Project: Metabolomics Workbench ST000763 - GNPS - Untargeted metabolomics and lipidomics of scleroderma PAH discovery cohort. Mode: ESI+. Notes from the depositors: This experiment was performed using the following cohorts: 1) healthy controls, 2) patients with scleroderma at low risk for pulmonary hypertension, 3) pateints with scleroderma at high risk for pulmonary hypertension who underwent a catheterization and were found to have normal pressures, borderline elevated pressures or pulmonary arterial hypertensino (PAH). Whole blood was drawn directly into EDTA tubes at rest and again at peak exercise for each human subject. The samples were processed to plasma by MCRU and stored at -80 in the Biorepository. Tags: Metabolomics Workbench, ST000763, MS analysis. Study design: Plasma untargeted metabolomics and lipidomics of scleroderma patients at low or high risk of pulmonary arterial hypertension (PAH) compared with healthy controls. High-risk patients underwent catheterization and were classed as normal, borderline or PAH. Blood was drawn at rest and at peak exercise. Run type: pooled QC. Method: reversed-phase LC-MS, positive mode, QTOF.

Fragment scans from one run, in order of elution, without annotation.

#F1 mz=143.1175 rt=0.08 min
59.0602/62 60.0428/23 60.0809/4 84.0774/47 97.0660/5 101.0306/6 101.1036/100 102.0872/50 102.1214/3

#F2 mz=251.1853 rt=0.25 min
59.0500/3 100.1091/4 121.0229/10 149.0168/100 167.0497/4 177.0454/21 205.0767/7 205.1132/3 209.0905/5 209.1250/7 233.1082/5

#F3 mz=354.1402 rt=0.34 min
59.0492/7 131.0278/100 189.0673/10 247.1069/31 265.1158/5 317.0433/14 319.0974/13 337.0984/14

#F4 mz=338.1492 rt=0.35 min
159.0399/3 179.0407/2 207.0650/19 221.1053/3 265.0957/15 266.1034/7 275.1324/5 285.1107/2 293.0915/9 297.0735/2 303.1216/19 303.1510/1 321.1317/9 338.1497/100

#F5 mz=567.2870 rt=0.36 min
112.8974/62 136.9403/39 260.9270/50 262.9263/41 292.8752/51 302.9532/40 321.0164/51 386.9490/49 402.8824/42 403.0547/67 426.9250/47 469.2295/42 484.8778/73 485.0482/100

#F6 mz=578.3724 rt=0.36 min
136.9398/10 218.9403/9 234.9134/4 276.8965/4 300.9450/11 316.9208/14 341.1179/5 414.8953/4 427.1627/4 480.9250/13 496.1921/5 496.9069/3 561.3497/6 578.3712/100

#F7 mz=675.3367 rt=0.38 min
136.9395/10 292.8692/8 307.0106/11 315.1437/5 319.0869/4 510.9341/6 511.1635/5 511.2559/7 557.1730/6 577.2330/5 615.2379/8 657.1518/13 657.1725/9 675.3309/100

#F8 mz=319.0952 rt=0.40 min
94.9302/1 136.9390/21 138.9377/37 218.9431/9 220.9405/19 236.9146/10 274.9089/1 319.0941/100

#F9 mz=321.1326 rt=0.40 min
136.9369/2 138.9383/10 140.9376/4 159.0428/10 207.0644/33 220.9416/4 222.9386/2 222.9869/2 238.9164/3 275.1282/6 280.0465/2 285.1056/1 303.1203/22 321.1287/100

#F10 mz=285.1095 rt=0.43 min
104.9933/1 120.9661/10 186.9971/1 198.0924/1 199.0860/1 201.1230/1 202.9702/24 206.0707/2 226.0813/1 228.0900/3 241.0902/1 243.1136/7 267.1229/1 285.1102/100

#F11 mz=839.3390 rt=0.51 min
425.1351/39 453.1657/100 839.3371/14

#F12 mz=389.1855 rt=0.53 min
105.0708/41 106.0749/27 107.0768/7 121.0661/5 122.0660/4 166.0740/6 187.1061/5 201.0437/25 209.0818/6 267.1204/5 283.1084/7 329.0674/7 372.3232/8 389.1875/100

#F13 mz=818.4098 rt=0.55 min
119.0855/11 135.0797/3 281.1376/6 387.1794/28 404.2061/16 415.2106/100 432.2372/47 818.4086/25

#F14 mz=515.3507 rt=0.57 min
55.0577/3 83.0870/10 100.1131/100 101.1152/36 119.0857/45 120.0892/20 135.0802/10 136.0826/5 281.1388/7 282.1412/6 415.2103/22 416.2152/93 513.6826/5

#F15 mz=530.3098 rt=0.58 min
88.1136/3 115.0847/3 116.0709/2 116.1066/16 116.1437/56 119.0865/4 187.1622/5 341.1106/6 341.1252/3 415.2151/7 415.2616/11 417.2157/2 513.3649/14 530.3098/100

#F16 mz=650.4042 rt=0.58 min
119.0843/4 203.1428/2 219.1735/59 235.1798/7 236.1384/2 236.1834/4 281.1388/2 387.1734/2 415.2126/22 432.2440/4 437.1939/5 453.1702/2 650.4058/100

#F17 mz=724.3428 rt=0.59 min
250.1723/4 310.1408/82 310.2406/8 409.1625/5 415.2122/3 437.1933/66 438.1955/23 439.2000/7 453.1613/7 454.1702/9 722.0276/3 724.3474/100

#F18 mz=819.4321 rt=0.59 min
119.0855/18 120.0876/5 135.0798/6 267.1237/3 281.1376/7 282.1423/4 387.1795/27 388.1818/25 404.2099/15 405.2099/13 415.2112/93 416.2158/100 432.2374/52 433.2415/54

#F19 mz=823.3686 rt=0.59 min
409.1608/26 437.1929/100 823.3665/30

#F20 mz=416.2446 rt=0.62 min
119.0858/100 120.0890/62 135.0804/9 136.0837/5

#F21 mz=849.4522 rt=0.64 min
119.0855/18 120.0887/10 135.0800/5 281.1373/5 282.1411/5 415.2102/50 416.2144/100 417.2170/97 418.2192/49 432.2357/27 433.2406/49 434.2435/50 435.2441/28 849.4483/72

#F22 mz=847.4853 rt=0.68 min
119.0856/16 120.0889/6 135.0804/6 281.1383/11 282.1417/5 295.1177/3 415.2099/100 416.2144/99 432.2365/44 433.2410/44

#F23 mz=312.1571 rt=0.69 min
84.0820/6 112.0795/12 115.0535/7 131.0526/7 141.0710/41 149.0257/4 161.0644/4 169.0663/38 197.0622/18 199.0743/19 227.0697/81 277.2177/22 295.2271/16 312.1614/100

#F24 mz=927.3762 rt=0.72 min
453.1599/16 513.1785/100 867.3583/44 927.3811/48

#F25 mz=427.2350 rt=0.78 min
59.0619/25 100.1096/1 283.1731/3 284.1822/2 363.3313/1 409.3142/3 427.2361/100

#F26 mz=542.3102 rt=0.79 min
100.1125/15 119.0835/3 133.0869/5 147.1145/3 327.2010/12 413.0545/8 443.2047/4 443.2424/6 469.1111/19 489.1299/5 507.3795/7 525.1790/32 525.2402/4 542.3171/100

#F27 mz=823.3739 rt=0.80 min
409.1733/25 437.1944/100 823.3788/44

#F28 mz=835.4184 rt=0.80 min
420.2170/3 421.2191/100 437.1930/16 835.4222/49

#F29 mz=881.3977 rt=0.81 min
453.1684/17 467.1819/100

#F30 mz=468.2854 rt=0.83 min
83.0873/3 100.1127/24 184.0724/5 239.1498/2 283.1688/1 331.1300/1 387.1846/1 395.0967/4 433.1562/2 433.3249/1 433.3485/1 451.1616/13 451.3547/2 468.2863/100

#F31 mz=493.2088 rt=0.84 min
175.0145/3 231.0777/3 313.1224/3 331.1283/31 369.1857/5 377.0861/8 387.1694/4 387.1953/16 395.1006/31 433.1517/23 448.2225/6 451.1635/100 476.3303/3 493.2122/95

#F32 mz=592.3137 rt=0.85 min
88.1145/1 100.1129/4 331.1310/3 377.0887/1 387.1944/2 395.1043/3 433.1525/2 451.1622/23 493.2112/15 592.3149/100

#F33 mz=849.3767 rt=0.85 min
119.0853/5 415.2078/11 416.2147/25 417.2172/26 418.2227/8 433.2378/7 434.2444/4 435.1716/100 435.2471/8 437.1919/83 453.1646/7 849.3851/56

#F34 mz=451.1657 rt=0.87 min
165.0314/3 175.0171/5 231.0788/2 275.0679/2 321.0316/4 331.1294/20 339.0344/3 377.0914/9 387.1931/9 395.1015/24 433.1509/10 433.8854/7 434.1851/5 451.1640/100

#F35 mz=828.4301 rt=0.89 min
119.0854/21 135.0806/4 263.1285/18 281.1376/3 397.2001/100 414.2281/93 415.2122/56 430.2566/3 432.2365/25 460.2697/10 828.4371/42

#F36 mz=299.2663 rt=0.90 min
69.0725/6 81.0712/7 83.0864/6 97.1041/6 109.1041/7 130.9393/23 137.1352/6 186.9997/26 239.1313/29 243.0641/9 253.2491/11 263.2400/20 281.2458/100 282.1749/12

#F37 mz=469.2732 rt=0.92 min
100.1128/100 101.1172/27 184.0743/97 185.0751/41 332.1381/12 340.0256/12 388.3376/13 396.1082/28 415.3463/48 416.3244/17 433.3624/34 451.2924/20 451.3105/31 452.1671/84

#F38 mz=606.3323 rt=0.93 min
100.1123/5 331.1290/3 377.0862/1 387.1938/3 395.1010/5 433.1545/3 451.1637/42 550.2670/21 606.3312/100

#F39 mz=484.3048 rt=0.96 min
83.0869/3 88.0766/4 88.1132/9 100.1131/32 133.0647/7 251.1272/11 385.2010/3 397.2007/2 403.3582/5 413.3405/4 431.3523/7 449.3613/5 467.3698/7 484.3048/100

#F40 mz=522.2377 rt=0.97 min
260.9932/5 337.0249/10 393.0875/35 449.1486/100 505.2191/16 522.2399/24

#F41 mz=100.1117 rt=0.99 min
53.0416/3 55.0577/100 83.0874/75 100.1142/68

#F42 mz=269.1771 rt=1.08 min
80.9730/5 82.9781/4 98.9843/98 99.9897/4 100.9884/100 155.0479/8 156.0477/9 157.0507/19 191.1781/4 209.1150/4 211.1098/4 212.1116/6 213.1128/31 269.1787/53

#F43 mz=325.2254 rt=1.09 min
59.0628/87 149.0237/7 150.0256/3 208.1664/6 265.1472/7 280.1610/7 283.1753/3 308.2623/6 325.2235/100

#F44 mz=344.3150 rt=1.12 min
98.9848/14 152.0604/5 157.1023/11 174.9912/10 250.9943/10 251.0464/5 303.1461/4 309.2137/6 309.2772/5 326.2505/5 327.0082/30 327.0763/100 327.1212/5 327.2016/12

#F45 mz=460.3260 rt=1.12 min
100.1128/5 119.0851/54 133.0639/17 135.0798/17 187.1098/4 231.1007/8 249.1115/18 281.1372/10 291.1586/8 309.1669/7 415.2090/100 419.1855/14 425.2302/7 460.3206/9

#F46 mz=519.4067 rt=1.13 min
104.1073/18 119.0868/10 184.0722/100 185.0763/22 393.0839/14 416.2033/11 416.2204/12 428.2080/19 437.1876/24 439.3753/19 501.3148/44 501.3860/38 502.2888/9 519.4025/100

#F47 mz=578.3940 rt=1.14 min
98.9841/10 155.0442/14 184.0726/8 211.1077/24 267.1698/100 312.2289/74 395.0989/11 399.1786/4 451.1626/17 520.3403/22 533.2541/4 561.2707/12 578.3932/25

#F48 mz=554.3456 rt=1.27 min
100.1134/11 119.0852/4 371.2357/2 389.3430/2 413.2672/30 455.2458/11 483.2384/2 501.3896/4 501.4090/3 507.2508/2 519.4042/11 537.4076/6 542.3251/8 554.3470/100

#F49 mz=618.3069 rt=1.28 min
104.1071/4 282.0421/1 296.0531/1 319.1935/5 439.1922/2 443.1864/2 455.1853/5 499.2124/3 502.2636/8 519.2242/2 558.2830/17 559.1670/2 616.3378/1 618.3068/100

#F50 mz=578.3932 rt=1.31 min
184.0727/12 502.3285/7 520.3381/100 578.3899/13

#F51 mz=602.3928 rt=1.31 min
184.0726/10 526.3252/4 544.3372/100 602.3911/14

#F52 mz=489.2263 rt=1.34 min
59.0626/26 100.1134/2 119.0848/3 120.0902/2 133.0647/3 249.1089/3 250.1185/2 292.1631/2 309.1666/2 310.1675/3 416.2068/5 472.2747/8 472.3357/2 489.2279/100

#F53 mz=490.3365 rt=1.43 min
59.0631/4 88.0769/23 88.1132/100

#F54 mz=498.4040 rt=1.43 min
100.1140/10 125.0011/3 171.1167/8 184.0727/100 185.0765/46 186.0764/38 299.1587/3 327.1956/4 372.9705/3 399.2493/8 480.3381/15 481.3690/18

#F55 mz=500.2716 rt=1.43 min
97.0760/2 119.0865/3 186.0745/2 337.2746/4 374.9767/3 377.2742/2 439.2216/18 447.3722/2 457.2369/57 498.6805/4 500.2773/100

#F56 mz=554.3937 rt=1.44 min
184.0734/41 478.3265/4 496.3389/100 554.3934/17

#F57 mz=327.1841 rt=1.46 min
98.9840/28 119.0834/3 152.0621/3 155.0816/3 174.9929/10 250.9977/9 267.1634/100 268.1627/5 327.1886/24

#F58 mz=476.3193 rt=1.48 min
74.0973/53 375.1053/2 423.3248/2 431.1725/14 435.1179/3 459.2852/2 476.3199/100

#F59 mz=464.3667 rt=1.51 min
149.0922/10 163.1460/11 167.1062/12 187.1467/11 205.1564/19 223.1684/71 391.1027/11 393.3162/9 401.3406/14 411.3251/31 429.3373/32 447.1683/100 447.3453/86 464.3725/80

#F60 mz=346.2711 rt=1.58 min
98.9841/36 100.1127/4 174.9913/23 176.9889/9 251.0011/10 252.9988/21 284.0228/4 302.0283/4 329.0064/84 329.2108/5 346.2759/100

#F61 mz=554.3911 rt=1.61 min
184.0729/13 478.3299/8 496.3392/100 554.3928/13

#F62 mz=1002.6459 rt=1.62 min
104.1074/1 459.2487/1 478.3333/1 496.3395/6 518.3225/5 534.2969/1 616.1816/1 754.9932/1 991.6697/15 999.4380/1 1002.6545/100

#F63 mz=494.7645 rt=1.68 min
88.1138/100 100.1150/10 184.0737/30 229.0051/27 379.0996/17 431.1728/18 435.1695/67 435.1884/10 459.3482/18 464.2749/15 477.2182/46 477.3006/49 478.2214/55 478.3187/9

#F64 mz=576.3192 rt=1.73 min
100.1131/12 165.0311/5 183.0417/13 229.0017/38 379.1062/11 417.1602/3 435.1696/100 477.2165/98 576.3212/88

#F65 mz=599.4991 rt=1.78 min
59.0631/9 319.1937/100 599.4930/67

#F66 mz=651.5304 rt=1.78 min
59.0621/6 184.0775/3 349.2090/6 468.1579/2 471.3744/3 472.3708/5 523.3561/1 544.3516/1 552.3446/1 633.4434/2 633.4632/2 634.3939/3 634.4303/1 651.5275/100

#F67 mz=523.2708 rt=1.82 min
59.0634/5 86.0975/3 104.1077/22 105.1102/6 125.0004/6 184.0733/100 185.0761/32 340.2939/6 446.2744/4 505.3479/59 521.6905/3 523.2656/16

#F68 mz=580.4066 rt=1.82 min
184.0730/11 504.3445/5 522.3545/100

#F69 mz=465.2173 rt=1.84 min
119.0838/6 197.0705/10 213.0517/22 220.1247/31 223.1461/9 225.0635/7 235.1469/100 237.1647/24 259.0125/23 281.1089/12 299.1205/6 313.1348/12 331.1454/47 448.3482/10

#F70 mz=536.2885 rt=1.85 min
147.0189/3 165.0289/5 183.0417/9 229.0019/30 281.0490/3 379.1057/8 435.1671/100 483.3802/3 491.2310/22 501.3972/6 519.2448/4 519.4057/3 536.2905/31

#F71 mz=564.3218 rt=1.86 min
100.1123/15 220.1253/5 223.1499/4 235.1476/41 237.1627/7 281.1097/2 313.1353/6 331.1455/22 339.2479/5 340.2548/8 435.1683/2 465.2153/14 547.2637/7 564.3221/100

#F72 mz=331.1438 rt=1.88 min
98.9846/4 149.0223/5 150.0269/3 176.9922/3 205.0995/6 220.1239/70 223.1470/4 235.1469/100 252.9982/4 313.1305/7 314.1406/6 331.1463/21

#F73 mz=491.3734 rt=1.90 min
117.0096/5 147.0191/4 165.0308/9 183.0413/15 229.0018/43 379.1070/8 435.1686/100 491.3734/5

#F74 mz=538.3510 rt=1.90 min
100.1125/33 259.0123/52 437.1772/16 439.2477/44 465.1836/40 467.3815/10 478.1903/13 480.3440/100 485.4038/12 503.4099/40 521.1821/13 521.2405/17 521.4194/38 538.3511/91

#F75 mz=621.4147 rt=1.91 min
100.1123/2 184.0738/5 213.0516/2 259.0126/5 260.0157/1 465.1776/11 466.1819/22 504.4024/1 521.2486/2 522.2067/1 522.2477/5 522.2863/1 522.3582/6 621.4232/100

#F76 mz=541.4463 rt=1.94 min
281.2461/34 317.2661/13 393.1548/13 470.4122/13 481.1796/13 481.3287/14 483.3654/100 487.4073/15 488.4178/21 505.4283/71 506.4315/37 523.4285/44 524.4340/15 541.4529/50

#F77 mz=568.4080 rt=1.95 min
184.0731/12 492.3441/8 510.3541/100 568.4072/14

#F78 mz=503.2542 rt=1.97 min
83.0508/3 133.0653/2 171.1148/4 175.0151/3 227.0473/5 229.0018/3 257.0549/5 283.1096/5 313.1188/30 369.1799/3 435.1669/6 447.1913/44 486.2940/3 503.2531/100

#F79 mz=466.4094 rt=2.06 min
133.0856/2 189.1655/2 201.1674/1 239.1496/14 279.2307/4 385.3434/2 389.3434/3 395.3322/2 403.3576/17 413.3412/15 421.3560/2 431.3490/20 449.3607/19 466.4097/100

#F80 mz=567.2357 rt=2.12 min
59.0633/19 59.0862/1 100.1179/1 291.1622/2 468.3227/3 507.1105/1 507.2329/2 507.2718/2 507.3474/4 526.2546/6 532.4472/2 567.2363/100

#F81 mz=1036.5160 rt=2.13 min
119.0856/4 397.2008/6 411.1795/3 531.2727/100 548.2991/41 1036.5073/31

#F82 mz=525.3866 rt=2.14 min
125.0007/3 184.0727/100 185.0759/28 507.3624/9

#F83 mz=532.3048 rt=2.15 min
119.0857/100 120.0889/38 133.0641/19 134.0682/8 236.1515/5 263.1259/8 264.1343/6 307.1207/7 308.1194/6 397.1981/7 398.2031/17 412.1840/14 473.2601/28 487.2382/6

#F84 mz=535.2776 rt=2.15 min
119.0838/3 279.2272/6 295.1988/8 321.0210/4 322.0274/5 355.2141/7 377.0899/11 378.0924/17 415.2392/3 433.1580/28 434.1585/94 490.2219/5 535.2773/100

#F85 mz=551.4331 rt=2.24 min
119.0843/9 120.0888/4 237.1619/4 238.1665/3 295.1939/90 313.2000/3 515.4352/3 533.4588/4 534.2885/40 551.4330/100

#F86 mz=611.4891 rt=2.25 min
184.0740/3 279.2310/3 280.2352/5 295.1936/99 355.2144/6 404.3596/4 524.3671/11 540.4359/3 551.4332/100 558.4617/10 576.4652/20 594.4774/16

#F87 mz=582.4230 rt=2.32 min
184.0724/10 506.3597/7 524.3701/100 582.4244/14

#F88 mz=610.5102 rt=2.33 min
184.0736/6 277.2129/8 279.2302/25 313.2374/5 315.2477/7 327.2238/5 389.3412/7 391.3586/5 403.3579/25 539.4473/10 557.4535/36 575.4664/100 593.4784/87 610.5025/37

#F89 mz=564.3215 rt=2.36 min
100.1118/3 220.1232/5 223.1486/5 225.0659/2 235.1485/34 237.1598/6 313.1373/3 331.1457/44 422.7929/2 465.2179/10 505.2572/6 529.4203/4 547.4321/2 564.3229/100

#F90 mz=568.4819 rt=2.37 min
100.1126/5 184.0698/4 327.2007/7 404.2562/4 465.2363/20 497.4381/3 508.1931/3 510.3555/20 515.4481/5 524.3704/12 533.4583/15 551.4274/3 551.4738/6 568.4786/100

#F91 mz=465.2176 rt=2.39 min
119.0848/7 197.0717/6 220.1246/29 223.1472/13 225.0691/7 235.1467/100 237.1645/18 281.1086/9 299.1127/4 313.1357/12 331.1447/79 361.2013/5 405.2106/5 465.2123/20
